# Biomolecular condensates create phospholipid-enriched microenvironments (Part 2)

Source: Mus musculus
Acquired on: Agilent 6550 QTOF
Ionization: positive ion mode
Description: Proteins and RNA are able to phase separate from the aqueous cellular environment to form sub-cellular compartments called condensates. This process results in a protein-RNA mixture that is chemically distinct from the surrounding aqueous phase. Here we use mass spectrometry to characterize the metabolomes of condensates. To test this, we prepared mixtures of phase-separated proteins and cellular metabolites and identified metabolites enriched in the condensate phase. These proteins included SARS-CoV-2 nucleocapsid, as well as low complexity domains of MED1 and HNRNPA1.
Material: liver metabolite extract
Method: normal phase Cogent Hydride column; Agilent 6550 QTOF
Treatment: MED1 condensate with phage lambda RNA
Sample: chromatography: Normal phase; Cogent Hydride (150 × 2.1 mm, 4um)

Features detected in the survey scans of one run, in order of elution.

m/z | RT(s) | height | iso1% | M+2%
151.1 | 169 | 2.9e4 | - | -
86.1 | 169 | 2.6e4 | - | -
816.6 | 169 | 2.4e4 | - | -
357.3 | 169 | 2.3e4 | - | -
300.3 | 169 | 2.3e4 | - | -
342.2 | 169 | 2.1e4 | - | -
239.2 | 169 | 2.0e4 | - | -
215.1 | 169 | 2.0e4 | - | -
185.1 | 169 | 1.8e4 | - | -
211.2 | 169 | 1.7e4 | - | -
274.2 | 169 | 1.7e4 | - | -
301.2 | 170 | 3.6e4 | - | -
315.3 | 170 | 3.5e4 | - | -
142.0 | 170 | 3.5e4 | - | -
353.3 | 170 | 2.1e4 | - | -
253.2 | 170 | 2.0e4 | - | -
288.2 | 170 | 1.9e4 | - | -
267.2 | 170 | 1.9e4 | - | -
200.1 | 170 | 1.9e4 | - | -
876.7 | 170 | 1.9e4 | - | -
370.3 | 170 | 1.7e4 | - | -
353.3 | 173 | 1.8e4 | - | -
432.2 | 174 | 2.7e4 | - | -
383.4 | 174 | 2.1e4 | - | -
356.3 | 174 | 1.9e4 | - | -
342.3 | 175 | 2.1e4 | - | -
184.1 | 175 | 1.6e4 | - | -
385.3 | 175 | 1.6e4 | - | -
381.3 | 175 | 1.5e4 | - | -
402.3 | 176 | 1.6e4 | - | -
329.3 | 177 | 3.1e4 | - | -
153.1 | 177 | 2.8e4 | - | -
315.3 | 178 | 3.3e4 | - | -
325.3 | 178 | 2.6e4 | - | -
369.3 | 179 | 2.4e4 | - | -
438.4 | 179 | 1.5e4 | - | -
948.7 | 187 | 3.5e4 | 51 | -
345.1 | 187 | 1.9e4 | - | -
217.1 | 187 | 1.6e4 | - | -
746.6 | 189 | 3.4e4 | - | -
343.3 | 189 | 2.4e4 | - | -
834.6 | 189 | 2.4e4 | - | -
697.3 | 189 | 1.6e4 | - | -
329.3 | 191 | 2.6e4 | - | -
860.7 | 193 | 2.7e4 | - | -
165.1 | 196 | 2.2e4 | - | -
266.1 | 198 | 2.5e4 | - | -
315.3 | 200 | 2.9e4 | - | -
246.2 | 200 | 2.0e4 | - | -
316.3 | 204 | 1.7e4 | - | -
266.1 | 207 | 2.1e4 | - | -
121.1 | 215 | 3.7e4 | - | -
790.6 | 215 | 2.4e4 | - | -
174.1 | 215 | 2.0e4 | - | -
992.7 | 216 | 2.2e4 | - | -
355.3 | 219 | 2.0e4 | - | -
904.7 | 220 | 2.3e4 | - | -
250.1 | 221 | 2.5e4 | - | -
603.3 | 223 | 3.3e4 | - | -
553.2 | 223 | 2.0e4 | - | -
245.1 | 224 | 2.3e4 | - | -
906.2 | 226 | 3.0e4 | - | -
341.3 | 226 | 2.1e4 | - | -
129.1 | 227 | 2.1e4 | - | -
877.2 | 227 | 1.9e4 | - | -
177.1 | 243 | 2.8e4 | - | -
213.2 | 278 | 2.3e4 | - | -
285.2 | 281 | 2.3e4 | - | -
299.3 | 284 | 2.3e4 | - | -
333.1 | 285 | 3.1e4 | - | -
121.1 | 286 | 2.4e4 | - | -
609.1 | 286 | 2.4e4 | - | -
342.0 | 286 | 2.4e4 | - | -
299.3 | 286 | 2.3e4 | - | -
654.3 | 286 | 2.1e4 | - | -
297.3 | 288 | 2.5e4 | - | -
313.3 | 288 | 2.5e4 | - | -
241.2 | 290 | 3.0e4 | - | -
353.2 | 290 | 2.7e4 | - | -
285.2 | 290 | 2.5e4 | - | -
283.3 | 290 | 2.3e4 | - | -
227.2 | 290 | 3.5e4 | - | -
269.2 | 290 | 3.5e4 | - | -
269.2 | 290 | 3.0e4 | - | -
257.2 | 290 | 2.1e4 | - | -
415.2 | 291 | 3.9e4 | - | -
901.2 | 291 | 3.9e4 | - | -
271.2 | 291 | 2.2e4 | - | -
61.0 | 292 | 3.2e4 | - | -
241.2 | 293 | 3.6e4 | - | -
213.2 | 293 | 2.7e4 | - | -
255.2 | 294 | 3.5e4 | - | -
271.2 | 294 | 2.3e4 | - | -
255.2 | 295 | 2.7e4 | - | -
297.2 | 295 | 2.4e4 | - | -
283.2 | 295 | 2.4e4 | - | -
299.3 | 299 | 2.2e4 | - | -
925.2 | 305 | 2.3e4 | - | -
168.0 | 317 | 2.9e4 | - | -
992.2 | 322 | 2.6e4 | - | -
930.2 | 329 | 3.8e4 | - | -
333.1 | 329 | 2.7e4 | - | -
346.0 | 329 | 2.4e4 | - | -
868.2 | 337 | 2.3e4 | - | -
745.6 | 344 | 2.5e4 | - | -
766.5 | 379 | 3.8e4 | - | -
768.6 | 379 | 2.8e4 | - | -
740.5 | 384 | 3.1e4 | - | -
460.1 | 386 | 3.1e4 | - | -
1010.6 | 393 | 3.6e4 | - | -
793.2 | 400 | 3.1e4 | - | -
1335.3 | 401 | 3.0e4 | - | -
453.3 | 443 | 3.6e4 | - | -
564.4 | 470 | 3.9e4 | - | -
480.3 | 477 | 3.8e4 | - | -
205.1 | 480 | 3.8e4 | - | -
608.1 | 492 | 3.3e4 | - | -
901.2 | 492 | 2.7e4 | - | -
608.4 | 494 | 3.9e4 | - | -
405.0 | 494 | 3.8e4 | - | -
165.1 | 500 | 3.2e4 | - | -
136.1 | 500 | 3.0e4 | - | -
144.1 | 510 | 2.7e4 | - | -
652.4 | 515 | 3.4e4 | - | -
374.3 | 517 | 2.5e4 | - | -
416.3 | 517 | 2.0e4 | - | -
546.3 | 518 | 2.7e4 | - | -
388.3 | 518 | 2.5e4 | - | -
391.3 | 518 | 2.0e4 | - | -
145.1 | 518 | 1.9e4 | - | -
233.1 | 521 | 2.1e4 | - | -
547.2 | 527 | 2.4e4 | - | -
374.3 | 528 | 2.1e4 | - | -
192.1 | 529 | 3.2e4 | - | -
371.3 | 529 | 2.6e4 | - | -
546.3 | 529 | 2.6e4 | - | -
382.1 | 529 | 2.5e4 | - | -
908.5 | 529 | 2.3e4 | 61 | -
388.3 | 529 | 2.2e4 | - | -
322.1 | 529 | 2.1e4 | - | -
402.3 | 529 | 2.0e4 | - | -
828.6 | 529 | 2.0e4 | - | -
390.2 | 529 | 1.8e4 | - | -
145.1 | 529 | 1.8e4 | - | -
430.3 | 529 | 1.6e4 | - | -
372.3 | 529 | 1.5e4 | - | -
430.4 | 529 | 1.5e4 | - | -
386.3 | 529 | 1.5e4 | - | -
402.3 | 529 | 1.4e4 | - | -
360.2 | 530 | 2.1e4 | - | -
416.3 | 530 | 2.0e4 | - | -
400.3 | 530 | 1.6e4 | - | -
358.3 | 530 | 1.6e4 | - | -
404.3 | 530 | 1.4e4 | - | -
458.4 | 530 | 1.4e4 | - | -
768.4 | 530 | 1.4e4 | - | -
432.3 | 530 | 1.2e4 | - | -
428.3 | 530 | 1.2e4 | - | -
820.6 | 532 | 2.1e4 | 54 | -
285.2 | 532 | 1.1e4 | - | -
297.1 | 533 | 1.8e4 | - | -
1136.6 | 533 | 1.1e4 | - | -
152.1 | 534 | 1.0e4 | - | -
353.2 | 534 | 9.9e3 | - | -
297.3 | 534 | 9.7e3 | - | -
882.5 | 535 | 2.7e4 | 58 | -
844.5 | 535 | 1.3e4 | - | -
796.6 | 536 | 2.9e4 | 48 | -
470.1 | 537 | 2.6e4 | - | -
794.6 | 537 | 1.8e4 | - | -
696.4 | 537 | 1.7e4 | - | -
792.6 | 537 | 1.6e4 | - | -
194.1 | 538 | 1.0e4 | - | -
278.1 | 539 | 1.0e4 | - | -
291.1 | 540 | 2.1e4 | - | -
174.1 | 540 | 1.8e4 | - | -
124.1 | 541 | 1.5e4 | - | -
227.2 | 541 | 1.5e4 | - | -
285.2 | 541 | 1.4e4 | - | -
356.1 | 542 | 1.9e4 | - | -
213.2 | 542 | 1.5e4 | - | -
768.6 | 543 | 1.4e4 | - | -
754.5 | 544 | 3.4e4 | 54 | -
206.1 | 544 | 2.2e4 | - | -
822.6 | 544 | 1.1e4 | - | -
770.6 | 545 | 2.4e4 | - | -
482.1 | 545 | 2.1e4 | - | -
271.2 | 545 | 1.2e4 | - | -
772.6 | 546 | 4.0e4 | 50 | 28
233.1 | 546 | 3.8e4 | - | -
238.1 | 546 | 2.4e4 | - | -
313.3 | 547 | 1.4e4 | - | -
146.0 | 547 | 1.2e4 | - | -
415.2 | 547 | 1.2e4 | - | -
473.3 | 547 | 1.1e4 | - | -
302.0 | 548 | 3.9e4 | - | -
172.1 | 548 | 1.5e4 | - | -
353.2 | 548 | 1.1e4 | - | -
812.6 | 549 | 1.5e4 | - | -
277.1 | 549 | 1.1e4 | - | -
